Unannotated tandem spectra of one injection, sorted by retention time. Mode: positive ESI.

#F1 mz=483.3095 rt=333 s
#M/Z | Int.
184.072 | 999
337.254 | 102
355.257 | 95
428.294 | 95
445.308 | 89
126.017 | 83
309.247 | 80
215.176 | 77
356.256 | 75
161.131 | 75
452.285 | 73
466.308 | 70
339.262 | 63
185.066 | 63
323.273 | 59
319.243 | 52
413.285 | 51
466.268 | 49
429.311 | 45
172.096 | 44
199.148 | 43
446.321 | 43
213.157 | 42
227.146 | 41
187.143 | 39
341.287 | 39
427.295 | 39
227.183 | 37

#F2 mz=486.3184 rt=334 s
#M/Z | Int.
486.317 | 999
484.304 | 249
184.072 | 109
355.261 | 34
337.252 | 31
309.262 | 25
215.178 | 23
201.166 | 22
159.115 | 16
426.268 | 15
194.096 | 15
209.143 | 15
211.148 | 14
113.061 | 13
173.133 | 13
369.257 | 13
229.157 | 13
357.285 | 13
241.162 | 12
484.408 | 12
135.107 | 12
185.064 | 12
288.092 | 12
157.097 | 11
186.068 | 11
255.188 | 11
309.233 | 11
177.124 | 11

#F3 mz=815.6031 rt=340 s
#M/Z | Int.
369.277 | 999
387.287 | 438
370.279 | 306
385.272 | 225
388.289 | 114
337.252 | 92
357.279 | 76
386.276 | 56
319.243 | 51
184.071 | 44
338.256 | 34
259.169 | 32
335.235 | 29
371.283 | 27
227.143 | 23
389.294 | 21
213.158 | 21
227.173 | 20

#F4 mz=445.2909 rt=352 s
#M/Z | Int.
445.292 | 999
427.278 | 157
184.072 | 134
201.167 | 124
443.273 | 120
443.304 | 101
137.048 | 78
384.217 | 66
154.094 | 65
185.133 | 61
428.315 | 61
229.162 | 60
159.118 | 59
187.150 | 58
149.133 | 56
231.175 | 56
339.252 | 55
279.221 | 55
349.110 | 55
119.078 | 53
401.224 | 53
149.104 | 51
200.150 | 50
191.129 | 50
342.313 | 50
147.109 | 48
309.256 | 48
392.181 | 48

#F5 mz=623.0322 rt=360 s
#M/Z | Int.
540.006 | 999
623.030 | 994
477.990 | 374
558.017 | 326
393.969 | 275
455.989 | 226
475.994 | 218
413.976 | 203
415.971 | 162
331.954 | 142
541.011 | 121
351.963 | 106
559.013 | 76
457.980 | 69
478.995 | 63
373.965 | 63
291.942 | 60
352.942 | 58
329.947 | 55
289.940 | 54
395.970 | 52
184.067 | 49
125.991 | 48
287.945 | 48
354.932 | 45
269.937 | 44
309.945 | 44
311.945 | 39

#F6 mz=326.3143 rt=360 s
#M/Z | Int.
294.289 | 999
212.236 | 882
251.246 | 686
326.316 | 399
295.280 | 170
251.048 | 160
233.037 | 155
152.064 | 138
213.237 | 132
252.248 | 130
153.069 | 118
215.027 | 61
238.256 | 46
185.130 | 46
280.285 | 43
239.259 | 42
252.047 | 39
222.217 | 35
234.048 | 33
308.266 | 32
97.098 | 31
309.065 | 31
216.044 | 31
229.097 | 31
121.066 | 30
187.033 | 30
269.252 | 29
135.098 | 29

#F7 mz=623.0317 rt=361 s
#M/Z | Int.
540.008 | 999
623.034 | 958
477.988 | 468
558.015 | 346
393.970 | 260
475.993 | 248
413.979 | 218
455.989 | 217
331.954 | 177
415.970 | 159
541.001 | 128
184.067 | 119
457.979 | 86
289.943 | 85
351.960 | 82
478.987 | 70
373.963 | 70
371.967 | 65
125.986 | 61
395.968 | 60
333.952 | 60
274.935 | 59
247.932 | 58
329.957 | 58
416.955 | 57
204.974 | 55
269.936 | 54
353.951 | 50

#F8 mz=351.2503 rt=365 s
#M/Z | Int.
184.072 | 999
264.267 | 305
265.275 | 158
185.079 | 138
349.225 | 119
182.078 | 100
192.099 | 65
121.098 | 63
291.210 | 62
264.216 | 59
172.121 | 56
225.097 | 56
349.346 | 53
315.263 | 52

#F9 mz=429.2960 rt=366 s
#M/Z | Int.
429.299 | 999
184.072 | 158
427.271 | 35
427.327 | 34
321.221 | 31
145.110 | 30
189.138 | 30
321.267 | 30
371.152 | 30
414.328 | 28
272.163 | 28
133.098 | 27
227.149 | 26
175.152 | 25
339.257 | 24
211.118 | 24
361.218 | 23
184.046 | 22
371.196 | 22
165.114 | 21
188.151 | 21
286.237 | 20
99.047 | 19
328.057 | 19
367.268 | 19
150.107 | 18
353.264 | 18
123.040 | 18

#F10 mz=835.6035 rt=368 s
#M/Z | Int.
429.292 | 999
184.069 | 329
430.301 | 264
354.273 | 102
427.253 | 98
372.283 | 97
414.305 | 82
485.268 | 69
351.241 | 67
428.264 | 56
430.222 | 55
431.298 | 53
636.336 | 52
429.134 | 51
801.567 | 46
151.094 | 46
413.273 | 45
264.271 | 45
415.194 | 45
355.266 | 44
255.157 | 43
399.255 | 43
369.240 | 42
258.105 | 42
833.524 | 42
356.283 | 41
348.170 | 40
337.251 | 40

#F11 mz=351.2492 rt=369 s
#M/Z | Int.
184.074 | 999
264.269 | 501
320.308 | 207
351.246 | 154
265.274 | 76
244.090 | 75
109.102 | 71
124.993 | 64
143.079 | 50
136.080 | 50
185.076 | 47
98.985 | 47
277.239 | 46
322.311 | 44
203.149 | 42
349.203 | 42
261.168 | 42

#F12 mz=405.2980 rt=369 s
#M/Z | Int.
337.256 | 999
254.247 | 899
184.074 | 876
355.245 | 860
199.147 | 707
145.103 | 686
227.145 | 648
213.167 | 645
119.083 | 638
161.130 | 615
275.189 | 587
227.181 | 584
369.286 | 561
175.146 | 515
159.114 | 448
124.989 | 438
211.150 | 410
95.083 | 397
173.131 | 397
199.112 | 389
241.161 | 369
319.232 | 369
231.175 | 361
141.091 | 351
255.255 | 343
105.065 | 330
186.133 | 323
133.097 | 320

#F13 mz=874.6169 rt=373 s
#M/Z | Int.
427.280 | 999
428.284 | 282
470.323 | 163
471.327 | 48
429.287 | 42

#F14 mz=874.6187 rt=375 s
#M/Z | Int.
427.280 | 999
470.325 | 291
428.286 | 263
471.330 | 70
429.290 | 68
184.071 | 31

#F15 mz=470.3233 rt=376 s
#M/Z | Int.
470.324 | 999
184.072 | 138
201.164 | 31
427.284 | 25
104.105 | 21
215.189 | 18
468.226 | 18
197.121 | 17
205.157 | 17
185.131 | 16
320.258 | 16
413.285 | 16
145.089 | 15
107.080 | 15
213.105 | 15
451.300 | 14
421.289 | 14
135.079 | 14
146.103 | 14
159.122 | 14
340.280 | 14
443.268 | 14
242.726 | 13
337.202 | 13
397.252 | 13
414.313 | 13
126.021 | 13
150.127 | 12

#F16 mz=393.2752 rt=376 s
#M/Z | Int.
184.072 | 999
290.212 | 476
308.216 | 101
291.216 | 85
185.074 | 78
125.001 | 64
364.247 | 57
262.221 | 40
356.285 | 31
104.109 | 24

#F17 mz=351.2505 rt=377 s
#M/Z | Int.
184.073 | 999
264.268 | 511
351.252 | 381
124.998 | 275
265.276 | 172
185.077 | 145
127.005 | 85
265.241 | 74
264.213 | 70
205.027 | 54
107.084 | 53
239.112 | 53
177.038 | 52
343.140 | 52
141.014 | 51
329.921 | 49
190.011 | 48
337.210 | 47

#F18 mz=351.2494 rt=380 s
#M/Z | Int.
184.073 | 999
264.264 | 578
351.253 | 420
256.265 | 94
341.236 | 64
124.981 | 57
135.091 | 52
137.100 | 50
255.042 | 50
183.974 | 50
265.218 | 48
227.155 | 47
264.228 | 47
292.251 | 46
110.092 | 46

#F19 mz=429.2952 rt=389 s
#M/Z | Int.
429.295 | 999
184.075 | 25
161.130 | 6
215.177 | 5

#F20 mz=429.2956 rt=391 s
#M/Z | Int.
429.295 | 999
184.075 | 19
414.241 | 8
413.227 | 8
215.177 | 7
371.289 | 7
413.190 | 6
427.274 | 6

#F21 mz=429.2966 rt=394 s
#M/Z | Int.
427.282 | 999
429.293 | 434
184.070 | 248

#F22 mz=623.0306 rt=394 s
#M/Z | Int.
540.005 | 999
623.030 | 894
477.985 | 410
558.014 | 340
393.967 | 294
455.987 | 267
475.995 | 243
413.978 | 171
541.006 | 152
415.968 | 137
331.948 | 133
184.073 | 121
351.959 | 108
289.946 | 80
559.019 | 67
478.980 | 65
411.973 | 62
168.004 | 62
287.949 | 55
125.990 | 54
269.934 | 54
290.924 | 54
457.989 | 52
204.977 | 51
329.958 | 46
353.943 | 46
291.936 | 45
333.949 | 45

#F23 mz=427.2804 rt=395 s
#M/Z | Int.
427.281 | 999
184.067 | 42
201.154 | 15
145.102 | 15
372.292 | 12
161.123 | 11
176.155 | 10
173.107 | 9
184.034 | 9
328.305 | 9
231.163 | 9
292.268 | 9
293.227 | 9
227.174 | 9
339.222 | 9
255.021 | 9
119.085 | 9
123.082 | 9
337.245 | 9
107.083 | 9
238.193 | 9
147.102 | 8
211.151 | 8
240.099 | 8
243.179 | 8
237.188 | 8
239.173 | 8
144.083 | 8

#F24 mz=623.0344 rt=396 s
#M/Z | Int.
623.031 | 999
540.002 | 886
477.987 | 447
558.012 | 259
475.996 | 238
393.969 | 199
413.975 | 158
455.991 | 158
541.008 | 157
331.954 | 143
415.974 | 132
351.956 | 118
184.071 | 68
329.954 | 61
287.943 | 61
289.945 | 58
539.891 | 57
333.948 | 56
373.961 | 55
353.951 | 55
125.986 | 54
269.939 | 53
395.964 | 49
493.997 | 48
559.018 | 47
292.919 | 44
478.986 | 44
311.953 | 43

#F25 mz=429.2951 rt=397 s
#M/Z | Int.
429.296 | 999
427.288 | 351
184.073 | 320
427.226 | 106
339.264 | 93
211.150 | 71
157.103 | 69
296.297 | 60
427.374 | 60
215.179 | 58
203.144 | 57
169.043 | 55
223.146 | 55
333.150 | 55
177.006 | 51
167.028 | 46
133.088 | 46
401.319 | 45
108.072 | 44
221.172 | 44
224.902 | 44
297.229 | 44
234.115 | 44
240.139 | 44
280.163 | 44
397.312 | 44
329.164 | 43

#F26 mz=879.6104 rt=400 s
#M/Z | Int.
448.303 | 999
414.299 | 363
449.312 | 289
309.256 | 245
355.262 | 227
184.073 | 210
430.296 | 210
356.270 | 120
373.269 | 117
861.586 | 115
337.258 | 106
415.308 | 81
862.590 | 69
339.263 | 63
431.297 | 56
412.282 | 55
450.317 | 48
310.258 | 48
449.239 | 48
356.241 | 40
430.233 | 40
332.224 | 39
339.242 | 33
185.065 | 31
328.289 | 30
432.279 | 29
321.265 | 29
175.145 | 28

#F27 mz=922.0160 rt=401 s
#M/Z | Int.
922.004 | 999
184.072 | 362
301.136 | 199
104.091 | 120
919.590 | 68
283.114 | 59
901.460 | 59
104.994 | 58
412.241 | 58
293.232 | 55
142.937 | 55
336.826 | 54
301.076 | 53
129.049 | 52
582.340 | 51
166.139 | 50
194.120 | 50
379.195 | 50
502.262 | 48
268.135 | 48
434.182 | 46
443.248 | 46
104.114 | 46
167.067 | 46
316.176 | 46
440.301 | 46
918.524 | 46

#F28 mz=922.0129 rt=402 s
#M/Z | Int.
922.014 | 999
184.071 | 363
301.147 | 253
725.585 | 94
726.585 | 86
439.319 | 74
250.150 | 71
181.089 | 70
302.143 | 70
339.268 | 69
301.111 | 66
790.015 | 64
472.259 | 62
518.321 | 62
918.503 | 60
414.303 | 59
135.005 | 58
459.240 | 54
133.088 | 52
337.222 | 50
126.057 | 49
623.316 | 49
919.574 | 49
581.102 | 47
666.481 | 47

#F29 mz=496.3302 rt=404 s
#M/Z | Int.
184.071 | 999
185.083 | 137
478.310 | 101
496.334 | 101
313.270 | 97
104.104 | 80
213.140 | 72
494.270 | 66
372.130 | 58
203.107 | 55
185.110 | 51
258.114 | 50
248.100 | 48
133.044 | 47
261.037 | 46
324.123 | 46
255.118 | 45
125.002 | 43
172.998 | 43
153.125 | 42
257.891 | 42
337.260 | 42

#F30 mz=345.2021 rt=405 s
#M/Z | Int.
184.072 | 999
264.269 | 427
345.197 | 360
125.003 | 146
185.079 | 97
264.232 | 92
327.057 | 70
247.093 | 70
256.246 | 67
185.054 | 65
265.262 | 60
109.086 | 57
121.068 | 54
178.052 | 52
313.205 | 52
104.108 | 50
266.271 | 50
205.156 | 50
269.252 | 50

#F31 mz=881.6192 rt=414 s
#M/Z | Int.
414.299 | 999
184.070 | 611
415.300 | 314
414.233 | 156
185.080 | 101
319.243 | 98
339.270 | 82
879.547 | 80
186.082 | 74
229.152 | 71
879.596 | 70
408.923 | 70
270.978 | 64
161.127 | 64
725.557 | 62
306.198 | 62
542.507 | 59
795.749 | 59
175.149 | 57
863.464 | 56
416.326 | 54
357.366 | 53
172.098 | 52
394.292 | 52
432.314 | 51
845.599 | 51
770.393 | 49

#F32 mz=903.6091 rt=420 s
#M/Z | Int.
903.612 | 999
184.071 | 228
472.301 | 126
455.302 | 113
901.564 | 96
473.321 | 94
270.982 | 67
135.003 | 65
341.275 | 62
454.215 | 58
666.498 | 52
470.289 | 47
726.557 | 44
414.302 | 42
454.297 | 41
243.183 | 40
137.045 | 38
162.024 | 38
470.250 | 38
327.242 | 38
542.486 | 38
186.084 | 37
702.419 | 37
703.297 | 37
184.032 | 36
505.271 | 36
226.931 | 36
425.236 | 36

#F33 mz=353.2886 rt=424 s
#M/Z | Int.
184.072 | 999
264.268 | 381
265.270 | 128
185.071 | 51
124.999 | 47
104.105 | 32
256.273 | 22
266.281 | 22
109.097 | 21

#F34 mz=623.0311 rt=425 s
#M/Z | Int.
540.006 | 999
623.029 | 754
558.020 | 403
477.987 | 359
455.987 | 276
475.997 | 251
393.969 | 244
415.968 | 213
413.973 | 151
331.953 | 123
541.008 | 116
184.070 | 111
289.942 | 105
351.958 | 92
287.945 | 82
373.956 | 68
457.989 | 67
269.941 | 65
353.957 | 63
245.935 | 54
290.927 | 53
335.252 | 52
455.932 | 49
478.980 | 48
125.991 | 47
329.953 | 46
395.968 | 46
496.000 | 45

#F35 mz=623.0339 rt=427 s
#M/Z | Int.
540.007 | 999
623.032 | 994
477.988 | 422
558.011 | 380
413.978 | 239
455.982 | 218
184.071 | 215
475.993 | 199
541.003 | 183
393.972 | 178
415.973 | 155
331.949 | 143
351.959 | 78
333.946 | 75
269.938 | 74
287.944 | 74
478.976 | 71
289.949 | 69
288.934 | 64
353.955 | 61
290.927 | 61
335.257 | 61
457.983 | 59
290.009 | 57
274.933 | 54
373.946 | 53
539.876 | 53
311.953 | 52

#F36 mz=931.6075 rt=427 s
#M/Z | Int.
464.281 | 999
414.300 | 791
465.280 | 296
339.266 | 193
415.286 | 185
415.307 | 185
432.310 | 128
877.580 | 126
184.071 | 125
913.585 | 121
931.603 | 115
895.547 | 92
466.275 | 84
914.610 | 76
321.257 | 66
878.564 | 61
896.597 | 54
416.299 | 53
215.175 | 46
482.296 | 45
396.281 | 44
340.257 | 43
184.044 | 43
321.226 | 38
878.505 | 38
414.187 | 37
201.168 | 34
355.181 | 34

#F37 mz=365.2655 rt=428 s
#M/Z | Int.
365.266 | 999
305.202 | 69
184.059 | 52
363.303 | 47
159.113 | 42
163.069 | 40
166.096 | 37

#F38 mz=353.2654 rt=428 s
#M/Z | Int.
184.072 | 999
264.271 | 430
124.999 | 130
185.069 | 92
265.262 | 68
353.269 | 58
185.031 | 27
256.252 | 24
113.056 | 22
167.021 | 20

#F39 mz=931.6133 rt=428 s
#M/Z | Int.
464.282 | 999
414.301 | 749
415.299 | 240
465.286 | 239
184.074 | 224
339.266 | 148
432.309 | 126
895.589 | 125
877.574 | 94
913.602 | 90
466.278 | 80
382.205 | 72
878.547 | 58
482.294 | 57
451.321 | 56
896.589 | 54
914.606 | 53
340.256 | 52
126.018 | 51
433.318 | 51
931.605 | 51
463.278 | 46
189.160 | 46
203.136 | 46
205.148 | 46
215.179 | 46
500.291 | 43
161.125 | 41

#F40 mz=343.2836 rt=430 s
#M/Z | Int.
184.074 | 999
264.267 | 640
123.079 | 184
265.252 | 142
137.095 | 130
125.095 | 126
97.101 | 114
183.139 | 100
279.218 | 87
244.195 | 82
155.108 | 77
261.211 | 77
145.098 | 76
187.113 | 70
289.122 | 70
203.117 | 69
262.233 | 68
108.091 | 65
182.139 | 65
119.082 | 60
111.114 | 60
213.158 | 56
283.199 | 55

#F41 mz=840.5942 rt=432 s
#M/Z | Int.
184.072 | 999
412.280 | 498
185.081 | 219
413.292 | 215
204.085 | 125
542.489 | 115
668.484 | 115
337.255 | 105
725.532 | 93
124.998 | 82
414.313 | 73
837.604 | 66
338.264 | 64
293.207 | 61
410.277 | 61
430.281 | 61
437.198 | 61
227.140 | 59
299.249 | 58
290.186 | 57
838.528 | 55
387.914 | 55
666.507 | 54
838.610 | 54
299.190 | 53
319.222 | 52
726.426 | 52
416.308 | 52

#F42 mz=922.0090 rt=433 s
#M/Z | Int.
922.009 | 999
184.073 | 652
666.490 | 142
159.121 | 104
104.105 | 83
146.984 | 70
542.504 | 69
337.287 | 62
432.312 | 61
539.329 | 60
725.553 | 60
490.273 | 60
643.995 | 59
253.112 | 57
302.189 | 57
167.041 | 56
655.748 | 55
168.069 | 55
205.090 | 55
333.219 | 55

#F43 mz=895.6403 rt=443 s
#M/Z | Int.
428.313 | 999
414.298 | 453
429.319 | 282
339.266 | 213
415.298 | 131
446.327 | 91
184.068 | 90
430.311 | 82
321.252 | 73
859.624 | 70
215.180 | 67
172.094 | 62
447.317 | 55
340.260 | 44
877.628 | 37
432.323 | 36
414.211 | 32
339.196 | 32
860.614 | 31
841.611 | 30
320.223 | 29
161.131 | 28
428.199 | 28
322.257 | 27
243.175 | 25
668.492 | 25
879.655 | 24
266.172 | 23

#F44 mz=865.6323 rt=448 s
#M/Z | Int.
414.300 | 999
184.073 | 400
416.311 | 290
415.292 | 257
339.245 | 82
432.314 | 80
146.983 | 75
306.205 | 73
865.623 | 72
727.566 | 60
848.624 | 57
158.084 | 57
340.260 | 56
667.459 | 55
418.344 | 46
304.207 | 42
341.291 | 42
339.199 | 41
217.162 | 40
391.208 | 39
215.177 | 39
728.575 | 36
847.641 | 36
417.309 | 35
113.093 | 35
188.053 | 35
291.208 | 35
862.518 | 35

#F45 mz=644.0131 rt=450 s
#M/Z | Int.
146.980 | 999
439.376 | 434
461.352 | 254
585.351 | 219
184.072 | 158
329.111 | 139
440.371 | 115
239.233 | 65
127.112 | 64
264.260 | 64
301.208 | 64
335.250 | 55
586.343 | 51
641.462 | 41
123.116 | 41
388.182 | 40
641.343 | 38
125.003 | 37
441.393 | 35
274.098 | 34
164.992 | 30
462.356 | 30
188.074 | 29
196.998 | 29
245.227 | 29
209.157 | 29
443.251 | 28
463.360 | 28

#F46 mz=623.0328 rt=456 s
#M/Z | Int.
540.006 | 999
623.031 | 773
184.073 | 604
477.987 | 332
558.017 | 316
413.977 | 234
455.993 | 231
393.971 | 216
475.993 | 178
415.972 | 147
541.005 | 137
331.955 | 115
289.944 | 89
457.971 | 72
353.955 | 68
557.942 | 63
351.959 | 62
414.969 | 61
125.991 | 56
274.933 | 53
309.951 | 52
456.993 | 52
558.998 | 50
393.909 | 45
349.969 | 44
475.921 | 42
478.975 | 40
601.999 | 40

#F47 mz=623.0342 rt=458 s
#M/Z | Int.
540.008 | 999
623.030 | 965
184.074 | 480
477.990 | 313
558.016 | 308
475.994 | 249
393.969 | 194
413.971 | 185
455.982 | 169
331.950 | 132
541.006 | 124
415.968 | 119
351.956 | 117
289.943 | 80
373.961 | 78
457.984 | 74
333.948 | 68
290.932 | 67
395.965 | 60
394.969 | 56
478.983 | 54
353.957 | 53
355.184 | 50
352.935 | 49
204.973 | 48
269.942 | 48
287.946 | 46
292.912 | 46

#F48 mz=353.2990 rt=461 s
#M/Z | Int.
184.071 | 999
264.269 | 381
265.269 | 102
124.994 | 100
185.072 | 95
267.287 | 44
351.273 | 35
264.214 | 34
176.114 | 30

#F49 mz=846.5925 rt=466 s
#M/Z | Int.
846.596 | 999
184.070 | 691
454.300 | 150
184.037 | 131
185.074 | 81
789.446 | 58
454.224 | 54
665.432 | 48
135.009 | 43
843.509 | 43
245.143 | 42
812.530 | 40
668.480 | 39
270.972 | 37
503.375 | 37
630.491 | 37
665.349 | 37
790.461 | 36
555.286 | 35
495.209 | 35
208.993 | 34
208.075 | 34
659.609 | 34
753.472 | 34
666.468 | 32

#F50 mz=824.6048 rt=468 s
#M/Z | Int.
184.072 | 999
414.299 | 513
339.265 | 208
415.295 | 117
412.282 | 55
201.164 | 49
185.082 | 47
158.083 | 44
211.148 | 40
415.259 | 37
645.478 | 35
357.279 | 33
413.290 | 32
146.981 | 32
352.905 | 32
140.070 | 31
769.488 | 31
279.208 | 30
160.119 | 29
337.267 | 27
640.596 | 27
186.077 | 27
416.290 | 26
425.199 | 26
304.188 | 26
121.086 | 25
278.178 | 25
392.145 | 25

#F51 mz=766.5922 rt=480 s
#M/Z | Int.
184.072 | 999
356.289 | 436
357.294 | 241
339.255 | 122
134.998 | 120
226.953 | 119
203.184 | 91
185.077 | 86
329.248 | 85
146.975 | 84
392.315 | 82
494.282 | 76
326.876 | 75
340.262 | 71
120.090 | 70
153.068 | 67
374.292 | 64
472.301 | 63
693.451 | 61
415.238 | 60
585.454 | 60
712.541 | 59
441.220 | 55
625.536 | 55
638.466 | 55
232.915 | 55
315.287 | 54

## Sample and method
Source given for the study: animalia
MS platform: maXis
Preparation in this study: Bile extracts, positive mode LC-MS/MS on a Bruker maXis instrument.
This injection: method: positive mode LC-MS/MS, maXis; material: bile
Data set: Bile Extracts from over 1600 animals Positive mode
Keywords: Bile Acids, Animals, Bile Salts
Accession: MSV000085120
